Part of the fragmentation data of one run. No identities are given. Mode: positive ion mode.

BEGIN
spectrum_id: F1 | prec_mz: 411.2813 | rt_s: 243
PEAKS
409.2158 <6.9>
409.1580 <5.3>
395.2830 <4.2>
386.3545 <11.6>
357.2320 <6.4>
356.2200 <24.1>
355.2144 <100.0>
314.1651 <6.1>
313.1653 <17.3>
299.1515 <7.8>
287.1444 <5.0>
273.2060 <3.0>
253.1207 <3.3>
242.2610 <3.3>
233.1329 <5.8>
209.0526 <9.1>
179.0412 <3.4>
163.0823 <2.9>
155.0356 <3.5>
145.0998 <4.7>
144.0140 <6.4>
137.0636 <4.0>
137.0248 <3.2>
133.0661 <5.1>
124.0785 <3.0>
123.0795 <3.4>
123.0425 <6.7>
123.0039 <6.5>
121.0649 <4.4>
121.0262 <4.4>
111.0421 <3.1>
109.0619 <4.7>
109.0253 <5.0>
98.9433 <5.2>
95.0434 <8.3>
91.0095 <3.7>
END

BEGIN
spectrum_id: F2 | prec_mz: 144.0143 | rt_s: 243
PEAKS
144.0147 <17.8>
125.9999 <23.8>
123.9264 <1.9>
121.9281 <11.7>
114.9856 <4.2>
113.9929 <6.4>
112.9903 <100.0>
111.9823 <32.4>
103.9138 <1.6>
98.9853 <1.7>
97.9659 <1.4>
95.9610 <1.3>
85.9727 <2.2>
84.9658 <2.4>
80.0047 <2.4>
71.9566 <1.6>
70.9466 <2.0>
END

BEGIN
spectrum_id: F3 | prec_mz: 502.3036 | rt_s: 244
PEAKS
500.3589 <53.7>
499.3555 <100.0>
485.3432 <3.4>
483.3578 <3.4>
445.3581 <7.3>
423.2764 <3.6>
311.2415 <5.9>
283.2186 <3.4>
235.1086 <5.8>
227.1039 <4.1>
221.1320 <3.9>
218.1035 <3.7>
199.1135 <3.5>
195.1110 <6.0>
195.0571 <3.6>
193.0558 <4.0>
186.0834 <3.8>
183.0344 <3.5>
165.0977 <3.7>
163.0801 <3.4>
149.0987 <4.4>
149.0605 <4.4>
147.0831 <5.2>
145.0680 <3.5>
144.0150 <10.7>
137.0970 <3.7>
137.0193 <4.1>
125.0588 <4.4>
125.0229 <3.4>
123.0800 <5.7>
123.0451 <4.1>
122.0577 <4.9>
119.0453 <3.3>
111.0417 <6.9>
109.0624 <3.7>
95.0429 <4.2>
END

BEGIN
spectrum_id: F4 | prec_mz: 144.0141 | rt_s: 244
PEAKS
144.0146 <27.1>
131.9274 <2.1>
127.0058 <2.5>
126.0002 <19.9>
123.9302 <1.2>
121.9290 <14.3>
114.9858 <3.3>
113.9953 <10.5>
112.9904 <100.0>
111.9821 <30.7>
97.9646 <1.3>
84.9671 <2.7>
80.0026 <3.2>
70.9471 <1.2>
69.0064 <1.1>
68.0011 <1.1>
END

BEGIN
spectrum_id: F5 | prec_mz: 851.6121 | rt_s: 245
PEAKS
851.6116 <100.0>
849.5938 <4.8>
411.3042 <0.6>
186.0842 <0.5>
184.0491 <0.7>
173.1227 <0.7>
115.0725 <0.6>
END

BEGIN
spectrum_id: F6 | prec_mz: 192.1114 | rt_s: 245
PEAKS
192.1125 <8.5>
138.0315 <3.5>
134.0613 <1.9>
133.0645 <2.0>
131.0502 <1.9>
120.0407 <2.0>
120.0165 <5.9>
119.0114 <100.0>
118.0254 <8.1>
110.0302 <2.2>
109.0247 <20.6>
92.0154 <4.7>
91.0110 <55.0>
71.9963 <3.0>
END

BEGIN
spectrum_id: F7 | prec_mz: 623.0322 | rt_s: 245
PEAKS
623.0320 <100.0>
621.4205 <4.2>
558.0135 <35.8>
541.0045 <7.3>
540.0030 <91.0>
478.9859 <5.2>
477.9829 <37.5>
475.9899 <18.4>
457.9775 <5.9>
455.9811 <16.7>
415.9634 <11.0>
413.9669 <12.2>
393.9615 <17.9>
373.9505 <4.3>
351.9488 <7.4>
333.9353 <4.0>
331.9423 <8.8>
311.9333 <3.8>
291.9232 <4.2>
289.9255 <5.3>
133.0504 <5.6>
END

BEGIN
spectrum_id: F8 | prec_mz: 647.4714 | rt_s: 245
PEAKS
647.4717 <100.0>
645.5033 <4.3>
645.4537 <6.0>
645.4050 <4.0>
645.3483 <4.9>
644.4393 <2.7>
341.1450 <2.4>
333.1938 <2.1>
333.1648 <2.2>
329.1416 <3.3>
298.3474 <2.3>
293.1184 <2.8>
284.2779 <2.6>
251.1445 <3.1>
251.1011 <2.6>
237.0944 <2.3>
219.1134 <2.9>
207.1180 <2.7>
207.0778 <5.3>
191.1117 <2.6>
186.0841 <2.9>
181.0599 <2.7>
179.0775 <2.2>
177.0984 <8.0>
168.0497 <5.9>
145.0181 <3.4>
144.0135 <6.1>
133.0493 <5.1>
125.0574 <2.7>
123.0037 <3.6>
121.0627 <2.2>
115.0365 <3.3>
113.0579 <2.3>
89.0173 <3.8>
85.0600 <2.3>
83.0136 <2.1>
END

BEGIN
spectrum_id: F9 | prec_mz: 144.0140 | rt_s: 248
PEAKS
144.0145 <25.4>
126.0005 <22.3>
123.9285 <1.5>
121.9281 <6.7>
114.9858 <3.4>
113.9939 <6.2>
112.9900 <100.0>
111.9819 <34.1>
98.9845 <2.7>
96.9672 <1.7>
85.9749 <1.2>
84.9646 <2.4>
80.0029 <4.2>
71.9551 <1.8>
END

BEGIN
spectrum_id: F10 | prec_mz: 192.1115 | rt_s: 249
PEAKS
192.1128 <8.2>
147.0794 <1.7>
145.0653 <1.9>
138.0312 <2.9>
120.0151 <14.4>
119.0117 <100.0>
110.0317 <3.6>
109.0255 <20.7>
100.0338 <2.1>
91.0108 <60.5>
END

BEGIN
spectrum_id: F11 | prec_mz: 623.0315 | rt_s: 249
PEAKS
623.0317 <100.0>
558.0140 <28.1>
541.0050 <11.3>
540.0041 <85.5>
478.9827 <3.7>
477.9848 <29.2>
475.9877 <19.7>
457.9763 <4.9>
455.9801 <14.6>
415.9625 <12.3>
413.9680 <12.1>
393.9594 <17.9>
373.9557 <3.6>
353.9468 <4.5>
351.9478 <4.9>
331.9398 <8.6>
289.9257 <4.8>
287.9323 <3.6>
END

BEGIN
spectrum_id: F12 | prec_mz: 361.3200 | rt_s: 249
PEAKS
359.3080 <2.6>
359.2285 <100.0>
341.2930 <3.0>
284.2767 <16.4>
231.0934 <2.6>
211.0761 <2.6>
189.0838 <3.3>
185.0721 <4.5>
179.0424 <3.4>
169.0586 <4.5>
160.0900 <2.9>
149.0651 <3.1>
148.9913 <14.7>
137.0576 <3.3>
123.0794 <2.8>
115.0168 <3.1>
109.0626 <3.8>
105.0299 <3.3>
99.0008 <2.6>
95.0422 <9.0>
93.0254 <2.5>
81.0247 <3.0>
END

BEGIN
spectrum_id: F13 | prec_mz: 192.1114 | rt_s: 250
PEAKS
192.1107 <12.8>
181.0494 <1.8>
174.0624 <2.5>
164.0767 <2.8>
159.0442 <1.6>
120.0165 <6.8>
119.0119 <100.0>
118.0290 <10.1>
109.0246 <15.6>
100.0331 <1.7>
95.0085 <2.1>
93.0259 <2.3>
92.0159 <1.6>
91.0111 <44.6>
71.9952 <2.1>
END

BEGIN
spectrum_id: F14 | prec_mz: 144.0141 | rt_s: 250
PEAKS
144.0140 <20.8>
131.9260 <1.7>
127.0018 <1.1>
126.0005 <22.7>
123.9246 <1.0>
121.9276 <10.3>
113.9949 <6.1>
112.9900 <100.0>
111.9821 <33.5>
98.9847 <3.4>
97.9642 <1.2>
84.9655 <1.2>
71.9518 <1.7>
70.9467 <3.2>
END

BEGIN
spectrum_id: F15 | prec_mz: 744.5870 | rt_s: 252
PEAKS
744.5865 <15.0>
742.5062 <3.4>
742.4071 <3.5>
741.5009 <4.4>
728.5645 <5.2>
727.5621 <13.4>
683.5295 <3.5>
504.3137 <4.3>
503.3037 <5.1>
461.3170 <8.7>
367.0995 <4.3>
357.3251 <6.6>
327.1856 <3.6>
313.2976 <3.9>
313.1460 <4.8>
309.1722 <3.5>
283.1616 <3.9>
269.2686 <5.8>
237.0979 <3.6>
225.2302 <4.4>
221.1134 <7.4>
197.0480 <3.8>
184.0450 <21.4>
178.0866 <7.2>
177.0835 <48.5>
175.0692 <5.0>
161.0897 <3.7>
144.0146 <4.6>
134.0540 <6.5>
133.0504 <100.0>
117.0516 <8.8>
113.0910 <5.0>
111.0775 <5.8>
89.0159 <36.3>
85.0563 <13.3>
73.0169 <4.2>
END

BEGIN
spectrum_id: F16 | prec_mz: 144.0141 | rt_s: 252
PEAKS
144.0135 <24.6>
131.9267 <1.3>
127.9962 <1.3>
127.0039 <2.3>
126.0009 <23.1>
123.9282 <2.3>
121.9287 <18.5>
114.9865 <4.6>
113.9957 <5.4>
113.9800 <2.0>
112.9900 <100.0>
111.9822 <32.7>
98.9831 <1.9>
98.0565 <1.3>
84.9653 <1.4>
71.9526 <1.4>
70.9471 <2.4>
END

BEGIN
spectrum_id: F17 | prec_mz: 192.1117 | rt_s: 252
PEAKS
192.1128 <9.2>
138.0311 <2.6>
135.0458 <2.7>
134.0626 <6.1>
120.0157 <7.5>
119.0121 <100.0>
118.0254 <4.6>
109.0249 <23.3>
108.0389 <3.0>
92.0161 <3.0>
91.0113 <69.4>
END

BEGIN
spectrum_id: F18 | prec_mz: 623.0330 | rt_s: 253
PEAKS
623.0319 <100.0>
621.4207 <4.0>
621.3792 <5.0>
619.4672 <5.2>
559.0218 <3.5>
558.0145 <22.6>
541.0056 <12.5>
540.0034 <87.6>
478.9810 <3.8>
477.9824 <31.6>
475.9890 <16.1>
457.9779 <3.4>
455.9807 <12.4>
415.9648 <8.5>
413.9688 <9.5>
411.9729 <4.7>
393.9597 <14.4>
391.9669 <3.7>
373.9531 <4.2>
353.9426 <4.3>
351.9477 <5.9>
331.9392 <8.7>
289.9255 <5.0>
269.9177 <4.0>
END

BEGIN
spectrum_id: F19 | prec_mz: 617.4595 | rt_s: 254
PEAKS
617.4606 <100.0>
615.4423 <1.4>
558.0132 <2.8>
540.0040 <7.8>
477.9841 <2.5>
475.9871 <1.2>
455.9767 <1.6>
415.9646 <0.9>
413.9673 <1.0>
393.9614 <1.3>
359.0586 <0.5>
358.0573 <0.8>
357.0555 <0.7>
351.9513 <0.7>
333.9317 <0.6>
331.9417 <0.7>
289.9247 <0.5>
287.9283 <0.5>
286.9891 <0.6>
225.0349 <0.6>
144.0140 <0.5>
END

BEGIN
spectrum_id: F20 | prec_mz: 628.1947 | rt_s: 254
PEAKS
431.0818 <2.6>
430.0836 <2.8>
429.0818 <9.3>
374.0729 <3.0>
373.0737 <8.1>
372.0912 <6.9>
371.0902 <17.9>
361.0138 <6.9>
360.0191 <10.6>
359.0167 <30.3>
358.0538 <3.8>
357.0574 <18.5>
356.0587 <36.6>
355.0582 <100.0>
341.0057 <3.1>
304.0063 <2.1>
303.0031 <9.7>
301.0432 <8.4>
300.0469 <17.1>
299.0451 <57.0>
297.0662 <6.9>
286.9910 <5.9>
285.9925 <10.8>
284.9927 <43.8>
281.0344 <6.1>
268.9619 <2.8>
266.9792 <5.2>
227.0148 <3.8>
226.0220 <5.5>
225.0200 <28.3>
224.0426 <10.7>
223.0404 <53.2>
167.0255 <10.3>
149.0116 <4.2>
91.0138 <5.9>
72.9992 <7.8>
END

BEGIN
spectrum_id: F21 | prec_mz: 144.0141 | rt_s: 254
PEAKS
144.0134 <27.0>
131.9267 <2.0>
127.9983 <2.0>
127.0026 <2.1>
126.0002 <27.3>
121.9280 <13.0>
114.9850 <3.6>
113.9937 <8.3>
112.9904 <100.0>
111.9827 <36.0>
103.9158 <1.3>
98.9831 <2.1>
97.9648 <1.6>
84.9616 <1.2>
80.0024 <2.8>
64.9883 <1.4>
END

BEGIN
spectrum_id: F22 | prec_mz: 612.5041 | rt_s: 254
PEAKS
610.4238 <4.5>
610.3406 <25.1>
609.3372 <43.7>
429.0828 <5.7>
375.0768 <4.8>
373.0759 <8.1>
372.0907 <12.6>
371.0905 <25.8>
361.0151 <9.0>
360.0143 <14.1>
359.0176 <30.4>
358.0559 <7.0>
357.0557 <27.8>
356.0588 <38.4>
355.0583 <100.0>
303.0018 <15.3>
301.0441 <4.1>
300.0454 <8.6>
299.0452 <27.8>
286.9912 <8.3>
285.9937 <8.3>
284.9938 <58.1>
266.9803 <7.8>
226.0205 <4.8>
225.0200 <18.5>
224.0425 <9.5>
223.0404 <42.8>
177.0842 <6.1>
167.0264 <12.8>
149.0134 <5.8>
133.0513 <6.4>
123.0043 <4.5>
91.0140 <14.1>
89.0162 <15.4>
85.0574 <4.2>
72.9989 <10.6>
END

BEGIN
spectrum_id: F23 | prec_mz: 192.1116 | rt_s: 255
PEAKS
192.1110 <18.2>
138.0336 <3.1>
120.0155 <13.6>
119.0123 <100.0>
118.0293 <3.5>
110.0297 <5.1>
109.0248 <27.2>
105.0273 <2.6>
92.0144 <8.9>
91.0109 <58.9>
END

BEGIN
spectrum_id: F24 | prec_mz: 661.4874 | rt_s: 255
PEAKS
661.4875 <100.0>
659.4687 <21.3>
659.4089 <16.4>
658.4667 <16.0>
607.3942 <21.7>
603.3992 <5.7>
552.3257 <7.3>
551.3245 <34.6>
517.3113 <6.8>
496.2625 <6.3>
495.2611 <36.0>
439.2008 <13.5>
389.2350 <5.9>
383.1318 <12.9>
381.1812 <5.8>
377.2598 <7.4>
355.1636 <6.2>
335.1727 <5.9>
309.2590 <5.7>
281.0947 <7.8>
235.1143 <8.4>
209.0923 <6.9>
209.0575 <6.4>
186.1212 <6.1>
168.0472 <6.5>
165.0560 <7.9>
145.0705 <7.0>
144.0156 <9.1>
139.0030 <5.8>
138.0595 <6.4>
137.0180 <5.7>
124.0498 <10.4>
123.0059 <6.9>
118.0485 <8.6>
117.0521 <22.8>
115.0382 <8.6>
END

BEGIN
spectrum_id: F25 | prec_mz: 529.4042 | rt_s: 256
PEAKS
529.4038 <100.0>
527.3893 <5.8>
527.2269 <1.7>
526.3915 <1.5>
526.3070 <1.6>
513.3766 <1.8>
473.3951 <1.6>
441.3432 <2.2>
365.1843 <1.2>
277.1242 <1.4>
253.0850 <2.4>
251.1042 <1.8>
249.1275 <1.3>
237.0833 <1.6>
234.1676 <1.4>
221.0899 <1.4>
211.0721 <1.8>
197.0539 <2.0>
191.0802 <1.3>
186.0854 <1.4>
183.0317 <2.1>
181.0548 <1.7>
179.0782 <1.8>
151.0770 <1.6>
144.0160 <3.8>
139.0847 <1.2>
137.0956 <1.4>
137.0214 <1.3>
133.0303 <1.5>
127.0394 <1.9>
123.0012 <1.5>
111.0031 <1.2>
109.0597 <2.2>
109.0242 <1.4>
89.0157 <2.0>
83.0388 <1.3>
END

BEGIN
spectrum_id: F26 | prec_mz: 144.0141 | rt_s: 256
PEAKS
144.0141 <29.0>
131.9275 <1.3>
127.9970 <3.3>
126.0008 <21.2>
123.9275 <1.6>
121.9284 <12.5>
118.0280 <1.7>
114.9861 <5.7>
113.9940 <7.2>
112.9901 <100.0>
111.9823 <30.9>
103.9157 <2.0>
103.0122 <1.4>
98.9843 <3.6>
85.9734 <1.4>
84.9677 <2.7>
80.0044 <2.9>
70.9464 <2.0>
END

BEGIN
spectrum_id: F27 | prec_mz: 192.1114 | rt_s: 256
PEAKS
192.1091 <18.0>
160.0395 <2.7>
147.0685 <2.2>
146.0655 <2.1>
134.0606 <2.6>
120.0156 <11.9>
119.0127 <100.0>
118.0261 <6.6>
109.0252 <23.8>
92.0143 <2.3>
91.0112 <43.4>
71.9965 <5.2>
END

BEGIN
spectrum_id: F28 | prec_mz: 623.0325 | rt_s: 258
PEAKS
623.0325 <100.0>
559.0178 <3.8>
558.0133 <25.4>
541.0073 <10.4>
540.0035 <84.5>
477.9834 <26.1>
475.9863 <18.1>
455.9799 <14.6>
415.9620 <11.5>
413.9699 <12.9>
393.9596 <15.4>
373.9557 <4.1>
351.9486 <6.1>
331.9402 <7.9>
291.9201 <4.2>
289.9259 <5.7>
END

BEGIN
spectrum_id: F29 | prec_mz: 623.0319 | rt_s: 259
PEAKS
623.0314 <100.0>
621.4276 <3.9>
559.0170 <5.2>
558.0131 <29.8>
541.0101 <8.8>
540.0029 <95.4>
477.9822 <35.1>
475.9888 <18.5>
457.9755 <4.0>
455.9789 <20.7>
415.9612 <12.7>
413.9685 <12.9>
393.9593 <18.8>
391.9667 <3.8>
373.9525 <4.2>
351.9479 <9.1>
331.9386 <10.5>
289.9254 <4.9>
287.9301 <3.9>
125.9538 <3.8>
END

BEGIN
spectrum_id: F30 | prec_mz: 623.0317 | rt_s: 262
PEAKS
623.0330 <100.0>
621.4286 <5.3>
559.0161 <5.6>
558.0166 <34.4>
541.0094 <13.3>
540.0026 <79.8>
478.9862 <6.0>
477.9850 <33.1>
475.9890 <17.5>
455.9806 <20.6>
415.9631 <9.6>
413.9676 <12.3>
411.9715 <4.1>
393.9606 <16.9>
351.9471 <3.8>
331.9388 <10.3>
289.9250 <5.3>
287.9304 <6.3>
269.9189 <4.5>
END

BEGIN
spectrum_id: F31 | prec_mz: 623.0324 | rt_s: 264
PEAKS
623.0308 <100.0>
621.4262 <15.3>
620.9135 <19.6>
620.4127 <22.0>
559.0223 <3.5>
558.0140 <28.9>
541.0062 <7.6>
540.0032 <80.6>
495.9939 <3.9>
477.9847 <34.2>
475.9868 <16.6>
457.9773 <5.0>
455.9804 <14.9>
415.9651 <9.4>
413.9706 <12.7>
395.9544 <3.6>
393.9621 <15.3>
373.9545 <3.7>
351.9474 <6.2>
333.9383 <3.5>
331.9427 <10.6>
291.9205 <3.6>
290.9124 <3.5>
289.9254 <7.2>
287.9266 <4.7>
END

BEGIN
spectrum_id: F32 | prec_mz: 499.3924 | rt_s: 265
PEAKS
499.3927 <100.0>
497.3770 <3.5>
497.3030 <4.1>
496.2993 <10.2>
139.0405 <0.6>
123.0032 <0.8>
END

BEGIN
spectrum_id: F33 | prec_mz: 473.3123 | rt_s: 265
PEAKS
471.3630 <3.1>
470.3449 <2.6>
470.3061 <1.0>
418.2483 <3.8>
417.2476 <13.9>
415.2541 <1.1>
363.1767 <1.3>
362.1860 <23.4>
361.1808 <100.0>
311.1438 <1.3>
307.1153 <1.2>
306.1178 <12.9>
305.1147 <62.2>
267.0995 <1.4>
251.0473 <1.0>
250.0506 <5.7>
249.0471 <23.0>
197.0538 <2.2>
193.0540 <1.1>
173.0489 <1.1>
137.0191 <2.4>
135.0491 <3.5>
133.0625 <1.0>
123.0798 <1.5>
123.0039 <1.4>
END

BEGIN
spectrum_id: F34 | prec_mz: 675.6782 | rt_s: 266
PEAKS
340.3354 <3.0>
339.3317 <27.1>
338.3286 <100.0>
322.3047 <7.5>
321.3005 <26.6>
304.2927 <3.8>
303.2891 <17.5>
282.2621 <2.5>
268.2443 <3.1>
254.2268 <2.8>
240.2109 <3.1>
226.1941 <2.9>
212.1756 <3.5>
198.1591 <3.3>
184.1419 <3.2>
177.1347 <3.5>
170.1249 <3.0>
163.1173 <4.0>
156.1070 <3.1>
153.0959 <2.7>
149.0993 <5.7>
142.0896 <3.8>
135.0814 <6.5>
128.0702 <5.4>
125.0961 <2.9>
125.0591 <3.4>
123.0795 <3.1>
121.0629 <3.9>
114.0523 <4.0>
111.0770 <5.5>
111.0404 <2.8>
109.0614 <2.8>
100.0348 <2.6>
97.0585 <5.9>
95.0429 <3.8>
83.0403 <3.5>
END

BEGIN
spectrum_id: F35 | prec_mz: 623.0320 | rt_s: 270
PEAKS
623.0312 <100.0>
621.4217 <5.2>
558.0132 <29.8>
541.0060 <11.1>
540.0025 <98.0>
477.9832 <30.8>
475.9912 <16.5>
455.9807 <17.0>
415.9630 <11.1>
413.9677 <12.3>
395.9582 <4.5>
393.9608 <15.4>
373.9557 <3.5>
353.9411 <4.3>
351.9485 <4.8>
333.9331 <3.6>
331.9427 <10.7>
313.3145 <20.3>
312.3110 <88.0>
290.9084 <3.7>
289.9252 <7.4>
END

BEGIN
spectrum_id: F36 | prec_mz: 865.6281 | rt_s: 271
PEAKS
865.6279 <100.0>
863.6757 <0.7>
863.6095 <1.0>
863.5275 <0.7>
862.6865 <0.7>
862.6389 <0.5>
861.6857 <1.0>
564.3745 <0.5>
563.3801 <1.8>
531.2498 <0.5>
427.2388 <1.4>
401.2191 <0.6>
342.3335 <0.6>
341.1533 <0.5>
329.1429 <0.6>
325.1826 <0.6>
280.0705 <0.5>
253.1198 <0.6>
241.0872 <0.5>
223.0695 <0.7>
219.1476 <0.5>
211.0715 <0.6>
207.0971 <1.5>
203.1593 <1.6>
202.1542 <10.7>
200.1018 <0.5>
193.0609 <0.5>
181.0571 <0.6>
177.0810 <0.8>
169.0610 <0.6>
137.0161 <0.7>
133.0492 <1.1>
131.0333 <0.6>
89.0159 <1.3>
END

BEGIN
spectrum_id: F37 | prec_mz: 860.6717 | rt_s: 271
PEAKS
860.6771 <26.2>
857.5203 <4.4>
844.6483 <8.6>
843.6458 <10.1>
515.2540 <4.7>
473.2428 <5.3>
381.1357 <4.9>
342.3376 <4.3>
341.3264 <9.0>
307.1371 <4.3>
253.2688 <6.2>
253.1251 <5.7>
237.0897 <4.8>
221.1163 <11.7>
203.1617 <18.0>
202.1550 <100.0>
202.0847 <5.9>
200.1028 <7.3>
183.1840 <5.8>
178.0897 <7.1>
177.0841 <35.4>
161.0889 <7.2>
159.0733 <5.7>
155.1489 <5.0>
141.1270 <5.0>
134.0529 <7.4>
133.0504 <87.0>
123.0042 <4.5>
117.0534 <11.8>
107.0283 <5.2>
99.0757 <6.4>
97.0587 <6.1>
89.0156 <39.2>
87.0010 <10.9>
85.0578 <6.1>
73.0183 <6.0>
END

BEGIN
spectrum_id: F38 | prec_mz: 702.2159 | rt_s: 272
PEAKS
510.4837 <5.7>
445.1135 <5.1>
431.0774 <5.0>
430.0807 <7.9>
429.0805 <21.2>
373.0743 <10.6>
372.0916 <7.5>
371.0897 <24.0>
361.0143 <10.4>
360.0173 <18.9>
359.0169 <54.9>
358.0575 <3.6>
357.0557 <18.2>
356.0585 <31.1>
355.0581 <100.0>
342.0061 <2.9>
341.0049 <8.1>
303.0050 <7.6>
301.0433 <8.1>
300.0458 <15.8>
299.0458 <55.9>
297.0661 <9.4>
286.9905 <5.4>
285.9926 <7.6>
284.9928 <35.1>
281.0343 <6.4>
266.9801 <3.9>
239.0725 <3.6>
226.0215 <3.7>
225.0202 <19.9>
224.0410 <7.3>
223.0407 <43.0>
167.0259 <12.3>
149.0117 <5.8>
91.0137 <5.2>
72.9991 <7.6>
END

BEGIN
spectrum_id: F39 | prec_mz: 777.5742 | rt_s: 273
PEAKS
777.5737 <100.0>
775.6022 <0.5>
184.0441 <1.1>
177.0835 <0.5>
122.0581 <0.6>
END

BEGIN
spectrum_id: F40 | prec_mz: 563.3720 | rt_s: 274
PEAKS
563.3700 <11.8>
561.4302 <4.5>
561.3817 <7.1>
561.3486 <5.4>
561.3022 <2.1>
560.4470 <7.7>
430.2477 <2.1>
429.2412 <10.7>
428.2439 <17.8>
427.2427 <100.0>
423.2133 <2.7>
310.2932 <7.4>
299.2890 <3.0>
282.2628 <4.0>
279.1432 <2.3>
259.0428 <22.1>
241.0294 <4.3>
233.1252 <2.7>
223.0693 <2.9>
209.0519 <2.8>
197.0509 <2.5>
169.0522 <2.0>
168.0097 <2.3>
165.0636 <2.3>
164.0479 <2.0>
151.0772 <1.9>
144.0144 <4.9>
137.0235 <4.6>
133.0595 <2.1>
127.0434 <2.6>
124.0478 <2.4>
124.0132 <5.0>
123.0788 <2.1>
123.0423 <2.7>
123.0030 <3.2>
109.9970 <2.1>
END

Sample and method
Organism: Pseudo-nitzschia multistriata
MS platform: impact HD
Study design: and exo-metabolomes of different Pseudo-nitzschia multistriata diatom strains were profiled by LC-MS/MS. Cell pellets (endometabolome) and culture medium extracts (exometabolome) from many strains were analysed, together with medium blanks and QC runs.
Preparation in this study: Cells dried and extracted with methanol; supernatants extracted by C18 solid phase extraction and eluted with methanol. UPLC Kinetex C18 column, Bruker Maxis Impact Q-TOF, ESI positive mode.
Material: culture supernatant (exometabolome)
Extract: methanol; C18 solid phase extraction
Project: Pseudo-nitzschia multistriata
MassIVE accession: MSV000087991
